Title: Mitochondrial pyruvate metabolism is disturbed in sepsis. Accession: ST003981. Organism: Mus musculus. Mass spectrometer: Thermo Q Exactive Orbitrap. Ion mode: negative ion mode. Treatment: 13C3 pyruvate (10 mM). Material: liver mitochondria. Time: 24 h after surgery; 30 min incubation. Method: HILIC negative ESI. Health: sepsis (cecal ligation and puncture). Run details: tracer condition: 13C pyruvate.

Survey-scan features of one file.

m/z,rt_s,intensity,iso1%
255.223,1910,5.3e6,-
406.306,1910,2.3e6,-
635.580,1910,1.3e6,-
365.223,1910,9.0e5,-
393.293,1910,4.8e5,-
585.488,1910,1.3e6,44
661.522,1910,7.6e5,48
255.124,1911,9.7e5,-
775.566,1911,5.4e5,-
312.297,1911,5.0e5,-
255.239,1911,6.4e6,22
355.294,1911,3.3e6,-
891.526,1911,9.9e5,54
653.582,1911,8.6e5,46
760.490,1911,6.7e5,-
351.218,1912,1.3e6,-
389.244,1912,1.1e6,-
659.546,1912,6.2e5,-
343.220,1912,4.9e5,-
315.252,1912,3.8e6,-
301.236,1912,2.9e6,-
337.234,1912,2.1e6,-
433.319,1912,1.1e6,-
254.048,1912,7.0e5,-
779.597,1912,5.4e5,-
737.493,1912,5.1e5,-
414.357,1913,1.7e6,29
609.509,1913,1.0e6,45
255.788,1913,6.1e5,-
147.030,1913,5.8e5,-
665.582,1913,5.7e5,-
540.372,1913,5.7e5,-
212.069,1913,5.6e5,-
561.488,1914,5.4e6,37
634.577,1914,2.6e6,-
651.603,1914,1.3e6,46
355.156,1914,9.7e5,-
611.536,1914,8.6e5,41
339.324,1914,8.3e5,-
484.399,1914,4.9e5,-
601.522,1914,4.0e6,39
291.208,1914,1.7e6,-
637.522,1914,1.3e6,47
288.229,1914,1.1e6,-
258.239,1914,1.1e6,-
533.454,1914,1.1e6,34
673.393,1914,1.0e6,31
774.562,1914,9.0e5,-
445.318,1914,8.3e5,-
91.060,1914,7.4e5,-
417.283,1914,6.7e5,-
504.392,1914,5.8e5,-
587.507,1915,1.0e7,36
701.592,1915,2.2e6,58
481.329,1915,1.9e6,28
341.223,1915,1.3e6,-
256.226,1915,9.4e5,-
356.297,1915,8.8e5,-
366.238,1915,6.3e5,-
530.372,1915,5.4e5,-
214.080,1915,4.8e5,-
795.515,1915,5.0e6,52
778.593,1915,1.3e6,-
736.490,1915,1.0e6,-
787.508,1915,7.8e5,-
651.538,1915,6.8e5,-
779.568,1915,6.2e5,72
113.024,1916,1.5e6,-
255.217,1916,1.4e6,-
255.192,1916,9.0e5,-
774.524,1916,6.0e5,-
255.210,1916,8.0e5,-
786.505,1917,1.6e6,-
255.212,1917,1.0e6,-
255.254,1917,1.0e6,-
858.517,1917,6.0e5,-
365.234,1918,2.8e6,-
213.074,1918,6.8e5,-
394.261,1918,6.2e5,-
256.424,1918,5.3e5,-
255.240,1918,7.1e6,-
601.410,1918,2.2e6,42
455.420,1918,1.2e6,36
316.255,1918,9.7e5,-
255.242,1919,2.4e6,-
881.513,1919,1.0e6,62
204.087,1919,8.6e5,-
302.240,1919,6.2e5,-
293.205,1919,6.2e5,-
196.170,1919,5.5e5,-
226.144,1919,8.3e6,-
113.024,1919,1.6e6,-
255.189,1919,1.4e6,-
857.514,1919,1.0e6,-
255.247,1919,9.6e5,-
486.390,1919,7.1e5,-
254.679,1919,6.7e5,-
440.348,1919,5.1e5,-
738.506,1920,4.0e6,-
559.307,1920,1.1e6,-
255.275,1920,1.0e6,-
255.340,1920,9.4e5,-
463.287,1920,6.6e5,-
255.261,1920,5.4e5,-
573.323,1920,4.9e5,-
255.200,1920,4.8e5,-
256.229,1920,1.5e6,-
869.529,1920,1.5e6,62
381.257,1921,1.8e6,-
483.326,1921,6.9e5,-
425.336,1922,1.5e6,-
583.352,1922,1.2e6,-
255.244,1922,8.7e5,-
396.310,1922,5.2e5,-
293.247,1922,1.1e6,-
485.358,1922,7.0e5,-
255.192,1922,5.8e5,-
582.377,1923,2.4e6,-
739.509,1923,1.9e6,-
383.254,1923,7.2e5,-
568.505,1923,6.9e5,-
439.316,1923,1.6e6,-
282.250,1924,1.2e7,-
256.243,1924,6.8e5,-
326.268,1924,1.4e6,23
417.323,1924,5.1e5,-
481.400,1925,1.1e6,31
381.346,1925,1.0e6,25
473.358,1925,7.8e5,-
257.239,1926,7.0e6,-
123.012,1926,1.1e6,-
561.304,1926,4.8e5,-
441.368,1927,1.1e6,-
213.074,1927,6.5e5,-
766.556,1928,6.5e5,-
558.401,1928,5.6e5,-
99.926,1928,5.5e6,-
115.919,1928,1.0e6,-
284.257,1928,6.1e5,-
393.293,1928,5.4e5,-
334.250,1928,4.8e5,-
537.488,1929,7.7e6,40
764.548,1929,5.3e6,-
116.921,1930,6.1e6,-
319.220,1930,1.0e6,-
318.226,1930,7.1e5,-
337.320,1931,3.4e6,22
765.551,1931,2.6e6,-
627.538,1931,2.4e6,-
391.250,1931,2.0e6,-
565.510,1931,1.8e6,19
728.611,1931,7.7e5,-
846.533,1931,5.8e5,-
805.584,1931,5.1e5,-
283.262,1932,2.6e6,-
327.252,1932,1.6e6,27
576.429,1932,9.6e5,-
341.267,1932,9.3e5,-
804.609,1932,7.7e5,45
314.244,1932,5.1e5,-
453.280,1932,2.0e6,-
499.329,1932,1.5e6,37
116.928,1933,1.0e7,-
613.522,1933,5.2e6,37
131.944,1933,3.8e6,-
317.223,1933,3.4e6,-
355.262,1933,2.3e6,-
523.374,1933,1.5e6,-
70.314,1933,1.4e6,-
628.541,1933,1.1e6,-
381.171,1933,6.6e5,-
727.607,1934,1.5e6,-
440.373,1934,7.8e5,37
377.234,1934,7.2e5,-
508.349,1934,5.0e5,-
452.277,1934,8.0e6,-
281.255,1934,4.1e6,20
332.269,1934,5.8e5,-
775.452,1934,5.1e5,-
363.249,1935,1.1e6,-
532.385,1935,5.0e5,-
356.265,1935,6.5e5,-
574.414,1936,6.8e5,-
116.928,1936,9.3e6,-
284.266,1936,6.1e5,-
790.563,1938,7.3e5,-
748.519,1938,1.7e6,25
282.243,1938,1.1e6,-
821.530,1939,2.3e6,51
453.368,1939,9.3e5,-
727.453,1939,7.1e5,41
397.342,1939,5.6e5,-
845.530,1940,8.9e5,-
747.516,1940,3.8e6,-
331.262,1941,1.3e7,-
332.265,1943,3.3e6,14
568.505,1944,8.3e5,35
465.303,1945,5.0e6,28
365.340,1945,1.7e6,-
602.481,1945,9.9e5,35
337.309,1945,8.0e5,-
269.247,1948,9.7e6,-
605.405,1948,1.6e6,45
417.331,1948,7.3e5,27
366.343,1950,4.8e5,-
909.544,1950,5.1e5,-
469.436,1951,7.6e5,37
536.442,1951,5.3e5,-
505.374,1951,6.2e6,-
297.278,1951,6.0e5,-
307.262,1952,9.0e6,-
123.012,1952,1.3e6,-
269.247,1953,1.4e7,19
457.399,1953,8.6e6,26
443.384,1953,7.7e5,-
299.269,1953,7.3e5,-
478.293,1954,2.0e6,27
433.355,1954,5.7e5,-
325.320,1955,5.9e5,-
389.288,1955,1.2e6,19
98.061,1956,4.8e5,-
455.420,1957,1.5e6,27
415.305,1958,1.5e6,27
329.197,1958,6.3e5,-
353.315,1959,3.9e6,-
588.430,1961,1.7e6,37
354.318,1961,9.4e5,-
534.463,1961,7.4e5,-
469.400,1961,1.1e6,31
812.542,1961,6.2e5,-
739.453,1961,4.9e5,-
339.299,1962,9.2e5,-
487.374,1962,1.1e6,29
881.514,1962,7.6e5,52
590.445,1963,4.1e6,34
514.349,1963,5.0e5,-
609.320,1964,7.3e5,35
540.364,1964,5.1e5,-
539.369,1964,4.8e5,-
432.383,1965,9.1e5,26
798.534,1965,5.2e5,-
75.009,1966,1.5e6,-
394.331,1966,7.9e5,29
323.305,1966,7.4e5,-
341.315,1966,6.6e5,26
454.352,1966,4.8e5,-
401.337,1967,8.8e5,-
463.326,1967,1.4e6,-
98.397,1967,8.8e5,-
887.551,1968,4.0e6,-
789.468,1968,6.4e5,-
332.269,1968,5.5e5,-
797.531,1969,9.8e5,-
212.070,1970,6.2e5,-
75.009,1971,1.4e6,-
888.554,1971,1.0e6,-
886.548,1972,1.3e7,-
857.514,1972,8.0e6,51
537.390,1973,3.8e6,31
553.385,1973,1.3e6,37
455.384,1973,6.5e6,28
395.362,1973,4.9e6,26
357.277,1973,3.4e6,25
513.346,1973,1.6e6,-
335.268,1973,1.1e6,23
515.343,1973,5.5e5,30
295.262,1974,2.9e6,21
346.284,1974,8.4e5,-
859.520,1975,1.2e6,-
378.335,1975,9.1e5,25
116.928,1976,6.5e6,-
331.265,1976,3.1e6,-
438.357,1976,3.0e6,-
75.009,1976,1.3e6,-
431.339,1976,1.0e6,-
741.469,1976,8.2e5,-
439.361,1977,9.0e5,16
833.515,1978,2.8e6,-
98.396,1978,4.9e5,-
469.363,1979,7.2e5,-
560.435,1980,3.5e6,34
602.445,1981,4.6e6,39
457.363,1981,6.4e5,-
279.242,1982,9.7e5,23
604.461,1985,1.2e7,36
861.546,1985,1.4e6,-
255.232,1985,6.6e6,-
424.389,1985,8.5e5,25
572.435,1985,5.1e5,37
345.280,1986,4.3e6,-
445.352,1986,1.5e6,-
839.483,1987,2.0e6,56
469.436,1987,1.1e6,30
606.467,1988,8.0e5,-
506.378,1990,1.8e6,-
817.489,1990,5.8e5,-
492.404,1991,7.0e5,-
526.458,1993,8.8e5,30
815.483,1994,3.7e6,51
333.278,1995,7.3e5,24
768.487,1996,1.4e6,-
806.494,1997,2.9e6,50
697.437,1997,1.0e6,-
669.449,1997,6.0e5,-
283.252,1997,1.5e6,-
283.254,1998,4.3e6,18
767.484,1998,3.2e6,-
615.538,1998,1.4e6,43
343.283,1998,1.2e6,-
136.891,1998,5.2e5,-
116.928,1999,6.9e6,-
329.267,1999,1.7e6,26
134.894,1999,1.5e6,-
319.239,1999,1.4e6,23
569.542,1999,7.2e5,-
316.260,1999,6.1e5,-
567.535,2000,8.5e6,-
791.484,2000,6.7e6,44
70.817,2000,8.8e5,-
778.594,2000,1.1e6,50
575.454,2001,6.6e6,-
285.269,2001,8.2e6,7
214.070,2001,3.7e6,-
793.489,2001,8.7e5,-
442.388,2001,7.3e5,-
283.278,2001,5.4e5,-
283.255,2002,3.8e6,19
629.554,2002,8.0e5,-
213.074,2002,6.4e5,-
365.265,2002,6.2e5,-
729.623,2002,5.3e5,-
568.539,2003,3.2e6,-
576.457,2003,1.3e6,14
836.531,2003,5.3e5,-
883.529,2003,8.9e6,53
834.525,2003,3.1e6,-
576.446,2003,9.6e5,-
393.265,2003,7.0e5,-
283.276,2003,6.5e5,-
554.346,2004,9.1e6,-
773.531,2004,3.4e6,49
616.461,2004,2.7e6,-
783.498,2005,1.4e6,-
835.529,2005,1.6e6,-
213.078,2006,8.4e6,-
617.464,2006,1.0e6,-
212.070,2006,6.4e5,-
555.349,2007,2.6e6,18
618.476,2008,8.3e6,41
810.526,2008,3.9e6,50
743.484,2008,3.5e6,-
782.495,2008,2.9e6,-
859.530,2008,2.8e6,-
745.500,2008,3.5e6,44
283.256,2009,3.1e6,-
212.080,2009,5.3e5,-
861.541,2009,5.2e5,-
860.533,2011,1.5e6,-
744.488,2012,1.6e6,-
429.368,2012,1.4e6,31
212.069,2012,5.9e5,-
862.555,2013,1.2e6,-
283.256,2015,1.3e6,-
868.507,2016,6.4e5,-
212.070,2016,5.5e5,-
736.517,2016,9.0e5,-
130.944,2017,1.4e7,-
509.432,2019,5.8e5,-
309.278,2019,1.3e7,-
823.546,2019,6.2e5,-
115.922,2019,5.5e5,-
570.521,2019,5.0e5,-
309.278,2021,1.5e7,23
841.498,2021,4.7e6,52
428.324,2022,4.8e5,-
843.505,2025,7.1e5,28
90.836,2026,1.6e6,-
90.836,2026,1.1e6,-
90.948,2027,7.4e5,-
427.320,2027,1.4e6,-
212.069,2027,6.1e5,-
452.384,2028,6.8e5,-
492.405,2030,7.0e5,32
698.439,2030,4.8e5,-
788.541,2031,4.8e5,48
863.559,2031,5.8e5,-
564.474,2032,5.4e5,-
793.499,2033,5.7e6,49
359.293,2033,1.0e6,33
212.069,2034,6.0e5,-
769.500,2036,1.3e7,-
578.490,2036,9.8e5,-
795.506,2036,7.7e5,24
580.361,2036,8.1e5,-
130.944,2037,1.3e7,-
770.503,2038,5.9e6,26
838.556,2038,2.8e6,51
468.452,2040,5.8e5,33
762.505,2041,5.5e6,-
528.474,2041,2.3e6,-
